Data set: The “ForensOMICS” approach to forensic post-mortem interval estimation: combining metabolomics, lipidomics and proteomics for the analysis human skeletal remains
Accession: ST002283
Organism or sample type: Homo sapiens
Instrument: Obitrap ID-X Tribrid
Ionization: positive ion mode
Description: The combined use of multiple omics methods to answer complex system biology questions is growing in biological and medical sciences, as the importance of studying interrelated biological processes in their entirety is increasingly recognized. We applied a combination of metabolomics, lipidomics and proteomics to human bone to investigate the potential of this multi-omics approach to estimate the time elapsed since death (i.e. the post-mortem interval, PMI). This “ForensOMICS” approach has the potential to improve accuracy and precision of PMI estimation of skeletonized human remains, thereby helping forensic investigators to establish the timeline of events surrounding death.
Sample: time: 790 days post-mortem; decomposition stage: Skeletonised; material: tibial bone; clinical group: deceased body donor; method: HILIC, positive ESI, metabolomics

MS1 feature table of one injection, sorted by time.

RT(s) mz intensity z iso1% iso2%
151 815.075 6.5e4 - - -
151 305.156 5.4e4 - - -
151 481.297 5.0e4 - - -
151 625.177 4.5e4 - - -
151 377.326 4.5e4 - - -
151 609.385 4.2e4 - - -
151 173.459 1.9e5 - - -
151 231.119 1.2e5 - - -
151 721.504 1.0e5 1 56 -
151 503.310 9.2e4 - - -
151 638.971 8.5e4 - - -
151 483.877 7.7e4 - - -
151 124.086 6.8e4 - - -
151 424.363 6.4e4 - - -
151 788.863 5.8e4 - - -
151 540.445 5.6e4 - - -
151 519.041 5.4e4 - - -
151 596.376 5.3e4 - - -
151 572.932 5.0e4 - - -
151 921.688 4.7e4 - - -
151 965.715 4.7e4 - - -
151 553.019 4.6e4 - - -
151 713.008 4.4e4 - - -
151 842.022 4.4e4 - - -
151 459.285 4.2e4 - - -
151 827.558 4.2e4 - - -
151 584.471 4.1e4 - - -
151 182.092 4.0e4 - - -
153 243.119 1.8e5 - - -
153 708.509 6.4e4 - - -
153 238.164 2.7e5 - - -
153 948.716 1.6e5 - - -
153 221.138 7.1e4 - - -
153 468.388 6.2e4 - - -
153 773.615 5.2e4 - - -
153 102.127 4.9e4 - - -
153 408.368 4.2e4 - - -
154 188.070 5.9e4 - - -
154 547.337 4.9e4 - - -
154 288.120 1.1e5 - - -
154 378.164 9.3e4 - - -
154 287.232 4.0e4 - - -
155 356.181 1.8e5 - - -
155 253.164 1.6e5 - - -
155 443.285 6.5e4 - - -
155 340.232 4.5e4 - - -
155 309.086 1.4e5 - - -
155 279.131 8.9e4 - - -
155 364.147 8.8e4 - - -
155 332.330 7.8e4 - - -
155 272.185 6.9e4 - - -
156 330.201 2.4e5 - - -
156 342.165 2.1e5 - - -
156 271.164 2.1e5 - - -
156 257.149 2.0e5 - - -
156 186.112 1.6e5 - - -
156 180.101 1.5e5 - - -
156 356.217 1.5e5 - - -
156 231.097 1.4e5 - - -
156 371.159 1.4e5 - - -
156 312.154 1.3e5 - - -
156 271.128 1.3e5 - - -
156 245.149 1.2e5 - - -
156 966.583 1.1e5 1 61 -
156 330.165 1.1e5 - - -
156 293.146 9.8e4 - - -
156 235.117 9.1e4 - - -
156 267.131 8.0e4 - - -
156 474.289 7.7e4 - - -
156 290.174 7.7e4 - - -
156 474.233 7.6e4 - - -
156 430.264 7.6e4 - - -
156 154.086 7.4e4 - - -
156 288.179 7.2e4 - - -
156 189.123 6.6e4 - - -
156 100.075 5.9e4 - - -
156 443.232 5.5e4 - - -
157 256.165 2.8e5 - - -
157 227.102 2.7e5 - - -
157 356.315 2.7e5 - - -
157 300.154 2.6e5 - - -
157 211.143 2.6e5 - - -
157 284.159 2.5e5 - - -
157 816.499 2.4e5 2 110 -
157 821.509 2.2e5 1 52 -
157 385.207 2.2e5 - - -
157 241.117 2.1e5 - - -
157 270.144 2.1e5 - - -
157 315.201 1.9e5 - - -
157 334.236 1.9e5 - - -
157 245.112 1.8e5 - - -
157 199.107 1.8e5 - - -
157 312.191 1.7e5 - - -
157 200.237 1.7e5 - - -
157 229.117 1.7e5 - - -
157 355.197 1.6e5 - - -
157 452.249 1.6e5 - - -
157 197.091 1.6e5 - - -
157 256.128 1.5e5 - - -
157 500.306 1.5e5 - - -
157 116.070 1.4e5 - - -
157 172.096 1.4e5 - - -
157 128.070 1.4e5 - - -
157 169.096 1.4e5 - - -
157 230.149 1.4e5 - - -
157 123.044 1.4e5 - - -
157 121.966 1.3e5 - - -
157 952.568 1.3e5 1 80 -
157 481.261 1.3e5 - - -
157 832.021 1.2e5 2 103 -
157 426.234 1.2e5 - - -
157 211.107 1.2e5 - - -
157 268.128 1.2e5 - - -
157 242.113 1.1e5 - - -
157 214.179 1.1e5 - - -
157 391.081 1.1e5 - - -
157 282.144 1.1e5 - - -
157 219.174 1.1e5 - - -
157 247.107 1.1e5 - - -
157 167.117 1.0e5 - - -
157 760.581 1.0e5 - - -
157 407.189 1.0e5 - - -
157 298.139 1.0e5 - - -
157 269.148 9.9e4 - - -
157 212.139 9.7e4 - - -
157 399.223 9.6e4 - - -
157 366.163 9.5e4 - - -
157 369.212 9.4e4 - - -
157 208.096 9.4e4 - - -
157 341.217 9.3e4 - - -
157 267.094 8.6e4 - - -
157 112.075 8.3e4 - - -
157 103.955 8.2e4 - - -
157 324.154 8.2e4 - - -
157 354.201 8.1e4 - - -
157 364.185 8.1e4 - - -
157 824.008 8.0e4 - - -
157 352.184 8.0e4 - - -
157 329.217 8.0e4 - - -
157 186.221 7.7e4 - - -
157 383.228 7.6e4 - - -
157 342.201 7.6e4 - - -
157 518.315 7.5e4 - - -
157 266.147 7.3e4 - - -
157 142.086 7.3e4 - - -
157 252.122 7.3e4 - - -
157 257.112 7.2e4 - - -
157 254.113 7.2e4 - - -
157 734.566 7.2e4 - - -
157 541.262 7.1e4 - - -
157 137.070 6.9e4 - - -
157 758.566 6.9e4 - - -
157 786.596 6.7e4 - - -
157 168.101 6.6e4 - - -
157 123.964 6.4e4 - - -
157 140.070 6.4e4 - - -
157 378.200 6.4e4 - - -
157 181.133 5.7e4 - - -
157 456.244 5.6e4 - - -
157 193.096 5.5e4 - - -
157 296.122 5.4e4 - - -
157 423.221 5.4e4 - - -
157 144.065 5.0e4 - - -
157 367.197 4.9e4 - - -
157 306.142 4.5e4 - - -
157 352.147 4.4e4 - - -
157 342.212 4.4e4 - - -
157 308.121 2.6e5 - - -
157 660.466 2.5e5 - - -
157 357.347 2.0e5 - - -
157 243.133 1.6e5 - - -
157 213.123 1.6e5 - - -
157 341.181 1.6e5 - - -
157 272.257 1.4e5 - - -
157 167.081 1.3e5 - - -
157 797.475 1.2e5 - - -
157 278.147 1.0e5 - - -
157 244.128 9.8e4 - - -
157 277.117 9.7e4 - - -
157 266.110 9.4e4 - - -
157 371.192 8.5e4 - - -
157 363.163 7.9e4 - - -
157 280.164 7.6e4 - - -
157 433.211 7.5e4 - - -
157 139.086 7.2e4 - - -
157 152.070 6.7e4 - - -
157 215.102 6.2e4 - - -
157 284.123 6.2e4 - - -
157 311.146 5.4e4 - - -
157 365.180 4.2e4 - - -
158 173.461 2.5e5 - - -
158 306.242 2.5e5 - - -
158 284.206 1.9e5 - - -
158 401.238 1.3e5 - - -
158 260.123 1.0e5 - - -
158 282.105 8.2e4 - - -
158 174.112 7.7e4 - - -
158 141.065 7.1e4 - - -
158 281.110 6.2e4 - - -
158 252.131 1.4e5 - - -
